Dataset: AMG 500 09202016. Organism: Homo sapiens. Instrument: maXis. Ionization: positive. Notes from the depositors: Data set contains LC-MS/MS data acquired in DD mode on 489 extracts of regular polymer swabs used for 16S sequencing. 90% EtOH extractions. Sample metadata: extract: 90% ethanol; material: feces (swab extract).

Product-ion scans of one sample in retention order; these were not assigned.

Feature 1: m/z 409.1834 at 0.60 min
<peak_mz>409.1815 407.1870 349.1814</peak_mz>
<height>999 410 49</height>

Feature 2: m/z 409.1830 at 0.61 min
<peak_mz>409.1826 407.1885 349.1777 350.1795 84.0550 363.1567 198.8996 142.0675 202.0835 322.0618 82.0641 114.9506 296.0881</peak_mz>
<height>999 328 48 12 8 7 7 7 7 7 7 7 7</height>

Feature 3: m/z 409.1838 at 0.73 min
<peak_mz>407.1870 409.1834 349.1814 357.2208</peak_mz>
<height>999 842 133 21</height>

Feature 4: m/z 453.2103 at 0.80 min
<peak_mz>453.2114 451.2159 393.2092 334.0783 298.9687 234.0989 372.2095 364.9823 412.8595 102.1383 95.0620 312.2049 131.0890 221.9446 416.1245 171.0252 186.0906 239.0241 277.0921 450.1489 313.2123 415.2522</peak_mz>
<height>999 462 75 22 20 17 17 17 17 16 16 15 14 14 14 14 14 13 13 13 13 13</height>

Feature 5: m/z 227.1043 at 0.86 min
<peak_mz>227.1023 186.9571 181.0363 183.0755 181.9513 204.0013 184.9648 189.0454 128.9474 207.0531 163.9689 151.9585 161.0652 89.0588 105.0239 121.0998 153.9545 86.0572 138.9617 119.9721 74.9564 199.1799</peak_mz>
<height>999 292 250 222 193 181 178 178 174 140 127 124 124 117 111 111 111 105 101 98 95 95</height>

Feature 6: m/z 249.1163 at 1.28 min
<peak_mz>249.1165 207.0533 119.0014 137.0161 110.0677 174.9051 196.0855 110.9755 146.0604 228.0967 131.9596 89.0608 100.9908 117.9681 240.0604 145.0171 242.9632 183.0783 177.9937 81.0691 206.9879 177.0192</peak_mz>
<height>999 128 65 59 53 53 53 52 52 50 48 47 44 44 43 41 37 36 34 32 32 31</height>

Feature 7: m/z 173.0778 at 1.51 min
<peak_mz>173.0761 148.9724 122.0178 150.0083 84.9613 83.9291 113.0573 104.0113 155.1061</peak_mz>
<height>999 154 128 86 81 75 68 63 63</height>

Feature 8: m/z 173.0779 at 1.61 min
<peak_mz>173.0759 145.0767 149.9402 148.9748 150.0150 155.9698 107.9492 125.9631 128.1060 134.0162 160.0924 147.0689 150.0795 84.9584 104.0097 82.0629 117.0099 131.9545 109.0649 103.0748</peak_mz>
<height>999 553 287 205 183 175 167 118 118 107 99 96 85 82 82 79 79 77 71 63</height>

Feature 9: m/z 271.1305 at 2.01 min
<peak_mz>271.1324 251.0902 174.0719 207.0520 176.9750 148.9911 161.0660 163.0260 181.0401 134.9713 173.1365 250.9229 135.0802 242.2038 249.1145 155.0686 189.1207 225.2149 180.0775 183.0291 183.0744 225.0581</peak_mz>
<height>999 98 66 66 60 58 57 57 57 54 54 52 49 49 46 44 44 44 38 36 36 36</height>

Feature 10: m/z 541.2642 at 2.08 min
<peak_mz>539.2682 541.2632 481.2643 482.2706</peak_mz>
<height>999 850 165 40</height>

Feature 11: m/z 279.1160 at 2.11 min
<peak_mz>249.0416 205.0152 213.9195 279.1120 204.0740 179.0001 261.1142 231.9355 277.0912 195.8752 152.1110 204.9400 231.0341 245.9976 120.0258 133.0311 138.0337 251.0905 132.0131 160.0434 161.0612 182.0608</peak_mz>
<height>999 939 866 769 614 525 459 422 414 392 377 370 370 363 355 340 318 311 303 303 296 296</height>

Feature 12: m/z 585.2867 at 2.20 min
<peak_mz>585.2870 583.2913 525.2866 526.2916</peak_mz>
<height>999 693 68 18</height>

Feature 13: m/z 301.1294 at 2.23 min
<peak_mz>160.0448 205.0137 147.0374 182.0587 249.0423 301.1303 179.0006 89.0604 160.9875 293.0726 138.0332 204.0718 146.0395 132.9587 161.0469 159.0455 203.0773 118.9793 183.0574 205.0740 226.0851 294.0726</peak_mz>
<height>999 570 534 508 462 431 393 345 275 219 217 216 203 192 192 183 171 165 158 158 149 147</height>

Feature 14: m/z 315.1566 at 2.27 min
<peak_mz>315.1560 251.0778 89.0581 207.0536 233.0683 163.0289 120.0818 161.0662 277.0946 181.0413 145.0148 189.0414 225.0606 139.0527 196.0854 174.0712 218.0931 121.0847 273.3068 100.9895 226.1036 133.0854</peak_mz>
<height>999 156 99 96 91 75 50 46 45 45 42 42 40 33 31 26 24 20 19 18 16 16</height>

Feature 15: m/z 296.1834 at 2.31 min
<peak_mz>89.0597 133.0849 102.0674 177.1087 111.0707 80.0540 124.0786 95.0838 155.0999 136.0756 91.0489 283.1733 90.0648 137.0522 95.0501 87.0412 288.1170 98.0613 138.0496 161.1165 134.0839 173.0214</peak_mz>
<height>999 636 455 259 228 212 116 80 74 65 62 59 58 56 49 47 47 45 45 42 40 40</height>

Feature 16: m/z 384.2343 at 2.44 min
<peak_mz>89.0598 133.0852 177.1128 80.0547 155.1001 102.0678 124.0819 144.0778 146.0928 381.6933 87.0423 90.0634 382.1974 164.1099 166.0926 175.0999 86.0980 111.0714 178.1150 134.0880 188.1008 382.7012</peak_mz>
<height>999 821 284 195 167 156 154 100 94 78 76 69 52 40 36 31 29 29 29 28 26 26</height>

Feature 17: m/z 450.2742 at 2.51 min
<peak_mz>89.0597 133.0858 177.1126 155.0990 80.0545 124.0819 87.0452 221.1356 144.0772 102.0670 447.7450 277.0977 283.1721 210.1138 120.0779 448.2378 134.0882 199.1250 175.0961 178.1169 107.0735 146.0929</peak_mz>
<height>999 871 260 173 143 140 100 92 82 77 62 56 48 45 40 39 38 36 35 34 32 32</height>

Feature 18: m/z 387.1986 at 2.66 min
<peak_mz>387.1984 385.2240 133.0848 119.0828 147.8983 131.0846 91.0558 237.1637 295.0952 331.1789 267.0956 122.1069 385.3401 143.0901 86.0857 89.0618 117.0598 307.1134 163.0657 339.0605 170.1079 305.1262</peak_mz>
<height>999 86 62 59 57 51 49 46 41 40 38 37 36 35 35 34 33 33 32 32 31 31</height>

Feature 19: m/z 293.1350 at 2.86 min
<peak_mz>293.1346 211.1334 235.1317 109.0993 233.1107 155.1151 168.1017 291.1662 111.0809 95.0844 160.0841 219.1072 146.0606 215.1351 255.1159 85.0680 140.1475 213.1040 98.1047 151.0748 201.9854 213.1621</peak_mz>
<height>999 125 125 120 120 107 104 103 93 80 77 68 64 64 64 62 62 59 58 58 56 56</height>

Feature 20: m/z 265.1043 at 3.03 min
<peak_mz>265.1058 205.1223 160.0770 167.0199 180.1336 105.0655 250.1316 109.0616 120.0798 209.9674 218.1560 263.1808 145.0588 128.0629 95.0869 117.0676</peak_mz>
<height>999 93 88 79 79 77 77 71 71 68 68 60 57 53 49 26</height>

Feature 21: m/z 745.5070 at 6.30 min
<peak_mz>745.5064 311.2940 312.2975 133.0849 682.5208 313.2966 89.0593 227.1982 742.5686 171.1390 681.5239 743.5729</peak_mz>
<height>999 786 381 49 43 42 42 35 35 31 26 17</height>

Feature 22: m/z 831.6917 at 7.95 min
<peak_mz>311.2936 283.2625 284.2660 312.2968 313.3014</peak_mz>
<height>999 979 197 182 23</height>

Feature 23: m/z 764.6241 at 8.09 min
<peak_mz>764.6243 199.1676 309.2785 227.2014 255.2274 762.6169 283.2616 228.2051 310.2803 256.2349 761.5733 281.2473 201.1758 200.1749 171.1418 311.2966 284.2678 289.2885 369.1507 358.3121 117.0902 557.3256</peak_mz>
<height>999 451 400 235 128 111 101 68 67 64 41 39 34 32 30 29 24 19 18 18 17 17</height>

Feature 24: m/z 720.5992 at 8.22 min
<peak_mz>720.6002 227.2007 255.2334 199.1675 309.2796 395.3883 283.2628 310.2831 228.2029 311.2909 200.1738 718.5854 441.2741 256.2313 396.3955 186.1318 135.1153 437.2144 306.1425 216.0832 342.3087 171.1336</peak_mz>
<height>999 343 216 185 148 146 83 68 67 66 51 45 39 34 31 31 29 27 25 24 21 20</height>

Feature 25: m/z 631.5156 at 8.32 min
<peak_mz>255.2315 227.2001 256.2350 228.2039 199.1682 283.2634</peak_mz>
<height>999 944 149 120 26 26</height>

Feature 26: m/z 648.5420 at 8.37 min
<peak_mz>255.2311 227.2006 199.1697 283.2621 228.2030 256.2349 648.5462 284.2650 311.2943 171.1359</peak_mz>
<height>999 817 183 183 178 143 101 93 39 32</height>

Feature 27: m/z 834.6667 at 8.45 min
<peak_mz>227.2004 309.2788 834.6666 310.2820 228.2041 832.7256 311.2919 283.2631 95.0851 284.2688</peak_mz>
<height>999 817 360 151 148 101 57 35 23 20</height>

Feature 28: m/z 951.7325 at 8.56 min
<peak_mz>311.2943 227.1999 312.2975 255.2329 283.2628 228.2032 163.1100 256.2320</peak_mz>
<height>999 738 227 123 119 84 21 21</height>

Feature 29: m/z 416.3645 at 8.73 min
<peak_mz>151.0754 416.3649 150.0676 191.1061 152.0814 177.0907 123.0790 205.1236 122.0712 145.1029 135.0794 107.0482 95.0855 414.3861 165.0908 206.1227 175.0816 149.0993</peak_mz>
<height>999 935 170 143 104 78 74 62 57 30 29 29 26 25 24 23 20 20</height>

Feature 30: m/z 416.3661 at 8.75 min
<peak_mz>416.3654 151.0747 191.1058 150.0667 123.0792 152.0806 177.0896 122.0721 205.1198 159.0780 107.0504 95.0839</peak_mz>
<height>999 904 181 154 111 102 78 51 42 22 21 19</height>

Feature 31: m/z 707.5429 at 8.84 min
<peak_mz>707.5421 704.6013 705.6104 227.2002 283.2622 704.5419 228.2028 705.5454 704.4949 256.2418 310.2794 255.2311 413.3443 462.2785 323.1660</peak_mz>
<height>999 149 89 55 32 32 21 20 14 11 10 7 6 6 6</height>

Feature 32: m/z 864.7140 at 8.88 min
<peak_mz>864.7131 255.2317 309.2775 227.2009 862.7009 283.2621 311.2953 256.2356 310.2845 312.2938 387.3074 109.0982 639.4574 319.1377 228.2054 189.1288 284.2646 298.2790 488.2979 640.4465 844.1750 197.0802</peak_mz>
<height>999 429 232 160 155 144 120 79 63 27 19 16 16 13 13 12 12 11 11 10 10 9</height>

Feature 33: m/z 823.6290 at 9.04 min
<peak_mz>823.6306 820.6877 821.6946 255.2331 309.2795 227.2007 311.2960 310.2858 256.2367 595.4271 819.6712 312.2977 95.0846 283.2674 542.3763 243.1784 353.3234 608.4559 541.3709</peak_mz>
<height>999 181 66 43 42 32 25 20 16 16 12 8 7 6 6 6 6 6 5</height>

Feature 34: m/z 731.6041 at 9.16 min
<peak_mz>283.2641 255.2319 311.2958 227.2009 312.2985 256.2373 284.2684 228.2041 285.2686 83.0865 313.2708 299.2592</peak_mz>
<height>999 963 961 849 167 147 142 141 34 24 23 22</height>

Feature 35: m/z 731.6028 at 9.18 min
<peak_mz>311.2939 227.1991 283.2614 255.2316 312.2987 228.2032 284.2672 256.2328 313.3000 161.1324 81.0678</peak_mz>
<height>999 961 685 565 169 117 91 58 31 22 20</height>

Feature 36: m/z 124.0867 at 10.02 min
<peak_mz>124.0879 83.0581</peak_mz>
<height>999 55</height>

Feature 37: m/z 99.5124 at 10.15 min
<peak_mz>97.0092 92.9565 97.1142 98.0063 74.9369</peak_mz>
<height>999 154 141 128 122</height>

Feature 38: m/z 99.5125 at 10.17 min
<peak_mz>97.0098 88.0048 87.0045 96.0096 98.0080 79.0004 89.0041</peak_mz>
<height>999 244 114 107 52 31 23</height>

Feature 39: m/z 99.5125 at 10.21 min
<peak_mz>97.0097 96.0096 87.0042 88.0053 89.0056 79.0042 78.0047 87.0981 87.1149 98.0040 90.9487 95.9229</peak_mz>
<height>999 739 583 101 49 42 40 35 31 30 25 22</height>

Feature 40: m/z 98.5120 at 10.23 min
<peak_mz>96.0092 87.0039 97.0085 86.0073 77.0032 88.0046 95.0311 85.9480</peak_mz>
<height>999 666 258 182 107 99 79 72</height>

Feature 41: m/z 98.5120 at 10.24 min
<peak_mz>96.0095 87.0045 74.9527 88.0036 96.0354 95.0299 95.0105 97.0072</peak_mz>
<height>999 812 106 74 71 60 56 48</height>

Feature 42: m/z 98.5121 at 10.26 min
<peak_mz>96.0092 87.0043 86.0033 97.0081 90.9442 95.0102 87.0660</peak_mz>
<height>999 763 255 213 151 87 82</height>

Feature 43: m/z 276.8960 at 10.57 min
<peak_mz>231.9331 213.9212 254.9520 201.9212 252.8724 169.9314 229.9367 203.9395 211.9247 253.8826 204.9508 186.9356 195.9061 183.9133 183.9286 198.8922 233.9105 129.8844 259.8903 257.2304 215.8962 195.8738</peak_mz>
<height>999 757 732 673 574 539 490 470 415 415 400 391 371 366 297 297 257 252 252 228 198 193</height>

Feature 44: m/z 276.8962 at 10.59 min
<peak_mz>231.9324 213.9223 201.9205 203.9358 169.9323 254.9469 253.8809 252.8816 204.9409 236.9322 126.9705 252.9539 198.9023 211.9274 185.9256 184.9286 186.9351 272.9059 226.8953 181.9129 195.9051 227.8909</peak_mz>
<height>999 918 545 390 383 380 352 274 239 229 200 197 183 183 179 158 148 148 144 137 137 137</height>

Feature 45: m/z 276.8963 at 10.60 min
<peak_mz>231.9295 213.9234 183.9128 236.9415 203.9368 169.9408 253.8784 276.8934 255.8818 211.9266 226.8989 197.8893 254.9551 157.8987 215.9022 185.9305 205.9413 162.9301 252.7764 213.8949 266.9252 204.9404</peak_mz>
<height>999 957 362 309 299 278 240 193 190 169 148 127 127 124 119 116 116 114 111 108 108 106</height>

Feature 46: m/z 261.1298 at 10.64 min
<peak_mz>261.1305 259.1144 84.9611 144.8913 219.8614 236.9042 247.9855 123.9645 201.1246 252.9435 189.8454 226.8940 237.9472 255.9142</peak_mz>
<height>999 293 163 163 163 163 135 125 121 102 98 93 93 70</height>

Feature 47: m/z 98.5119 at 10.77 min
<peak_mz>96.0106 87.0057 95.0117 86.0048 88.9537 87.8817</peak_mz>
<height>999 277 264 121 80 35</height>

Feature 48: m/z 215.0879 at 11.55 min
<peak_mz>215.0890 197.1335</peak_mz>
<height>999 147</height>

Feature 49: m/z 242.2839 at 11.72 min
<peak_mz>242.2859 191.8682 155.1802 165.1644 93.0132 157.1496</peak_mz>
<height>999 133 126 104 93 50</height>

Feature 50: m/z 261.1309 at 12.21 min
<peak_mz>261.1318 236.9017 259.1273 236.8661 186.0584</peak_mz>
<height>999 138 84 81 64</height>

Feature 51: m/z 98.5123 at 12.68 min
<peak_mz>97.0100 96.0093 87.0064 86.0069 95.0119 90.9484</peak_mz>
<height>999 552 520 191 173 149</height>

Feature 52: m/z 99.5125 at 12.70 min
<peak_mz>96.0097 97.0105 87.0043 88.0050 98.0072 86.9813 78.9978 83.9954 90.9467</peak_mz>
<height>999 668 603 458 116 65 49 49 26</height>

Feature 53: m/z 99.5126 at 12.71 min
<peak_mz>97.0094 87.0047 96.0097 88.0052 98.0044 97.0582 89.0072 96.9431 97.1052</peak_mz>
<height>999 565 554 312 132 57 49 49 39</height>

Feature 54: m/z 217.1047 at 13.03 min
<peak_mz>217.1044 151.9387 163.1036 117.9729 194.8684 146.9572 195.9792 171.9292 128.9522 153.9834</peak_mz>
<height>999 174 117 108 105 101 98 82 76 44</height>
